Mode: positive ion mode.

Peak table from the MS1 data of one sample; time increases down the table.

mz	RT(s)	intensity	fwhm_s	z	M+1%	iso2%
598.778	185	2.5e4	2	2	71	-
457.177	185	1.8e4	2	1	19	33
506.533	185	1.6e4	2	3	81	-
380.152	185	9.1e3	2	2	29	-
494.885	185	8.7e3	2	3	58	-
371.418	185	7.6e3	3	-	-	-
479.159	185	7.4e3	2	-	-	-
627.986	185	7.3e3	2	-	-	-
607.289	185	7.2e3	2	2	72	-
536.515	185	7.0e3	2	-	-	-
552.952	185	6.9e3	2	3	84	-
380.403	185	6.8e3	2	-	-	-
501.207	185	6.0e3	2	3	97	-
410.200	185	4.8e3	2	-	-	-
563.258	185	4.8e3	1	2	53	-
491.258	185	1.0e4	2	3	89	-
488.556	185	1.0e4	3	3	114	-
556.990	185	8.6e3	3	3	105	-
736.878	185	7.5e3	2	2	67	-
792.431	185	6.1e3	2	2	81	-
736.381	185	4.9e3	3	-	-	-
539.620	185	8.9e3	3	3	52	-
657.363	185	6.5e3	1	1	35	-
466.761	185	5.4e3	2	-	-	-
541.281	185	5.2e3	3	2	62	-
177.955	185	5.0e3	3	-	-	-
423.573	186	4.2e4	2	3	68	-
634.855	186	1.4e4	2	2	69	-
436.225	186	6.3e3	1	-	-	-
628.765	186	6.0e3	2	2	53	-
505.592	186	5.5e3	2	-	-	-
620.783	186	5.2e3	2	-	-	-
406.868	186	3.4e4	2	3	53	-
609.794	186	1.9e4	2	2	55	-
601.805	186	1.6e4	2	2	61	-
591.068	186	6.4e3	1	-	-	-
976.474	186	5.5e3	2	2	111	-
527.808	186	5.5e3	2	2	79	-
729.380	186	5.4e3	2	2	79	-
548.757	186	5.4e3	2	-	-	-
